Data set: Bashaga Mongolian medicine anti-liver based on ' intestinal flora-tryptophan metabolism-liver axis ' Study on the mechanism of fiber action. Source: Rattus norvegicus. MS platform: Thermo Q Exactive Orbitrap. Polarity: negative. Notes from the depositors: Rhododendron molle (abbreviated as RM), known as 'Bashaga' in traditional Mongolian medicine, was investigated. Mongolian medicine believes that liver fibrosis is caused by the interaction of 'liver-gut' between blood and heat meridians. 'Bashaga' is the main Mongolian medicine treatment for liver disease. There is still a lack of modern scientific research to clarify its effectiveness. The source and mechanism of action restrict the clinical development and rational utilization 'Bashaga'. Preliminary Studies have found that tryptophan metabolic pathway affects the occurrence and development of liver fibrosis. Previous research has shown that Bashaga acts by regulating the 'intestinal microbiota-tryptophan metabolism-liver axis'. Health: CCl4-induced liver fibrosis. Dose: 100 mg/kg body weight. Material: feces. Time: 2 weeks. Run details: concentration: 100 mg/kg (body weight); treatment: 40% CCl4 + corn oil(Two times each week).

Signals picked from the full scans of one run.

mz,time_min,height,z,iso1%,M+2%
549.379,8.16,3.6e4,-,-,-
536.208,8.19,4.7e5,-,-,-
504.271,8.19,4.1e5,-,-,-
521.261,8.19,2.7e5,-,-,-
289.181,8.19,2.6e5,-,-,-
489.322,8.19,1.1e5,-,-,-
639.395,8.19,6.9e4,-,-,-
157.862,8.19,6.1e4,-,-,-
362.875,8.19,6.0e4,-,-,-
605.314,8.19,5.9e4,-,-,-
207.931,8.19,4.5e4,-,-,-
435.311,8.19,4.0e4,-,-,-
353.849,8.19,3.9e4,-,-,-
180.830,8.19,3.9e4,-,-,-
355.849,8.19,3.2e4,-,-,-
215.001,8.19,2.6e4,-,-,-
683.385,8.23,3.9e5,1,39,-
353.270,8.23,1.5e5,-,-,-
525.321,8.23,1.2e5,-,-,-
217.865,8.23,1.2e5,-,-,-
623.452,8.23,1.1e5,1,39,-
178.833,8.23,1.1e5,-,-,-
447.348,8.23,1.1e5,-,-,-
493.353,8.23,1.1e5,1,33,-
418.304,8.23,6.2e4,-,-,-
584.214,8.23,4.9e4,-,-,-
461.327,8.27,2.5e5,1,38,-
451.343,8.27,2.1e5,1,27,-
582.196,8.27,7.6e4,-,-,-
352.853,8.27,2.8e4,-,-,-
146.024,8.27,2.6e4,-,-,-
125.898,8.27,2.4e4,-,-,-
583.336,8.30,3.4e5,1,34,-
243.196,8.30,2.6e5,-,-,-
568.217,8.30,1.9e5,1,40,46
604.195,8.30,1.9e5,-,-,-
489.358,8.30,1.6e5,1,33,-
445.332,8.30,1.5e5,1,31,-
469.296,8.30,1.5e5,-,-,-
506.325,8.30,1.2e5,-,-,-
638.276,8.30,1.1e5,-,-,-
441.193,8.30,1.1e5,-,-,-
950.580,8.30,1.1e5,1,37,-
556.317,8.30,1.0e5,-,-,-
361.238,8.30,1.0e5,-,-,-
485.290,8.30,7.5e4,-,-,-
385.237,8.30,7.3e4,-,-,-
458.183,8.30,6.0e4,-,-,-
341.215,8.30,4.3e4,-,-,-
519.135,8.30,3.8e4,-,-,-
377.272,8.30,2.9e4,-,-,-
123.007,8.30,2.8e4,-,-,-
391.919,8.30,2.7e4,-,-,-
537.289,8.34,4.1e5,1,32,-
467.278,8.34,3.5e5,1,22,-
417.301,8.34,2.0e5,-,-,-
634.333,8.34,1.6e5,-,-,-
503.337,8.34,1.4e5,-,-,-
213.882,8.34,1.0e5,-,-,-
506.357,8.34,4.7e4,-,-,-
405.265,8.34,3.8e4,-,-,-
241.793,8.34,3.1e4,-,-,-
143.938,8.34,3.1e4,-,-,-
128.877,8.34,2.9e4,-,-,-
602.179,8.38,4.4e5,1,41,86
493.301,8.38,3.9e5,1,33,-
373.238,8.38,2.0e5,1,28,-
561.327,8.38,1.8e5,-,-,-
404.302,8.38,1.3e5,-,-,-
218.876,8.38,1.1e5,-,-,-
606.171,8.38,1.0e5,-,-,-
419.280,8.38,9.8e4,-,-,-
180.899,8.38,9.7e4,-,-,-
425.231,8.38,8.4e4,-,-,-
249.892,8.38,7.0e4,-,-,-
197.906,8.38,6.4e4,-,-,-
655.478,8.38,6.3e4,-,-,-
453.264,8.38,5.0e4,-,-,-
297.733,8.38,5.0e4,-,-,-
171.909,8.38,3.7e4,-,-,-
526.352,8.41,2.2e5,-,-,-
576.333,8.41,1.6e5,-,-,-
247.170,8.41,1.4e5,-,-,-
347.259,8.41,9.7e4,-,-,-
182.918,8.41,8.9e4,-,-,-
234.855,8.41,6.4e4,-,-,-
541.324,8.41,5.6e4,-,-,-
220.872,8.41,4.3e4,-,-,-
290.854,8.41,3.3e4,-,-,-
227.934,8.41,2.9e4,-,-,-
127.014,8.41,2.4e4,-,-,-
375.254,8.45,3.3e5,1,22,-
471.348,8.45,3.2e5,-,-,-
463.343,8.45,2.1e5,1,31,-
127.869,8.45,1.2e5,-,-,-
521.348,8.45,9.5e4,1,36,-
225.897,8.45,7.6e4,-,-,-
554.346,8.45,7.0e4,-,-,-
259.877,8.45,6.2e4,-,-,-
252.916,8.45,5.4e4,-,-,-
678.405,8.45,5.2e4,-,-,-
469.258,8.45,4.1e4,-,-,-
159.859,8.45,3.9e4,-,-,-
291.160,8.45,2.7e4,-,-,-
618.154,8.52,1.7e5,-,-,-
429.300,8.52,1.7e5,-,-,-
616.158,8.52,1.6e5,-,-,-
504.218,8.52,1.2e5,-,-,-
501.322,8.52,1.2e5,-,-,-
504.310,8.52,9.6e4,-,-,-
724.909,8.52,6.8e4,-,-,-
534.282,8.52,5.1e4,-,-,-
419.317,8.52,5.0e4,-,-,-
522.329,8.52,4.4e4,-,-,-
379.215,8.52,3.9e4,-,-,-
676.490,8.52,3.6e4,-,-,-
343.285,8.52,3.5e4,-,-,-
458.085,8.56,4.2e5,1,19,82
365.231,8.56,4.2e5,1,21,-
698.910,8.56,3.1e5,1,16,31
255.196,8.56,2.6e5,-,-,-
380.166,8.56,2.5e5,1,22,-
538.128,8.56,2.1e5,-,-,-
536.132,8.56,1.8e5,-,-,-
449.127,8.56,1.8e5,1,26,25
416.143,8.56,1.7e5,-,-,-
293.212,8.56,1.7e5,-,-,-
432.137,8.56,1.6e5,-,-,-
465.156,8.56,1.6e5,-,-,-
439.285,8.56,1.4e5,-,-,-
482.146,8.56,1.4e5,-,-,-
426.171,8.56,1.2e5,-,-,-
442.166,8.56,1.1e5,-,-,-
462.079,8.56,1.1e5,-,-,-
530.286,8.56,9.8e4,-,-,-
562.223,8.56,9.5e4,-,-,-
433.218,8.56,9.5e4,-,-,-
464.315,8.56,8.7e4,-,-,-
445.174,8.56,8.3e4,-,-,-
532.925,8.56,8.1e4,-,-,-
475.215,8.56,7.9e4,-,-,-
440.150,8.56,7.8e4,-,-,-
414.158,8.56,7.7e4,-,-,-
479.154,8.56,7.6e4,-,-,-
426.102,8.56,7.4e4,-,-,-
497.093,8.56,7.1e4,-,-,-
494.189,8.56,6.9e4,-,-,-
179.841,8.56,6.8e4,-,-,-
553.315,8.56,6.8e4,-,-,-
543.098,8.56,6.7e4,-,-,-
343.230,8.56,5.6e4,-,-,-
434.134,8.56,5.5e4,-,-,-
560.088,8.56,5.5e4,-,-,-
418.140,8.56,5.4e4,-,-,-
459.156,8.56,5.2e4,-,-,-
389.921,8.56,4.0e4,-,-,-
548.339,8.56,3.5e4,-,-,-
443.247,8.56,3.4e4,-,-,-
281.158,8.59,2.9e5,-,-,-
473.327,8.59,1.7e5,-,-,-
601.411,8.59,1.6e5,-,-,-
337.238,8.59,7.1e4,-,-,-
459.348,8.59,7.1e4,-,-,-
491.374,8.59,5.3e4,-,-,-
481.259,8.59,5.2e4,-,-,-
547.276,8.59,4.6e4,-,-,-
514.338,8.59,3.8e4,-,-,-
841.272,8.59,2.5e4,-,-,-
655.346,8.63,4.1e5,1,43,9
285.243,8.63,1.2e5,-,-,-
461.364,8.63,1.1e5,-,-,-
439.216,8.63,6.9e4,-,-,-
496.317,8.63,6.5e4,-,-,-
495.369,8.63,4.1e4,-,-,-
189.850,8.63,3.0e4,-,-,-
470.312,8.67,2.2e5,1,29,-
455.241,8.67,1.8e5,1,28,-
532.181,8.67,1.8e5,-,-,-
709.401,8.67,1.6e5,1,38,-
483.312,8.67,1.3e5,-,-,-
577.275,8.67,1.2e5,1,37,-
277.144,8.67,1.1e5,-,-,-
329.215,8.67,1.0e5,-,-,-
155.864,8.67,9.5e4,-,-,-
534.178,8.67,9.4e4,-,-,-
609.214,8.67,8.2e4,-,-,-
443.293,8.67,7.9e4,-,-,-
595.288,8.67,5.2e4,-,-,-
593.315,8.67,5.1e4,-,-,-
229.916,8.67,4.3e4,-,-,-
508.372,8.67,4.2e4,-,-,-
345.244,8.67,4.0e4,-,-,-
469.294,8.67,3.5e4,-,-,-
211.914,8.67,3.2e4,-,-,-
428.870,8.67,2.7e4,-,-,-
206.824,8.67,2.5e4,-,-,-
538.331,8.70,3.0e5,-,-,-
401.270,8.70,1.5e5,-,-,-
146.922,8.70,1.3e5,-,-,-
442.134,8.70,8.4e4,-,-,-
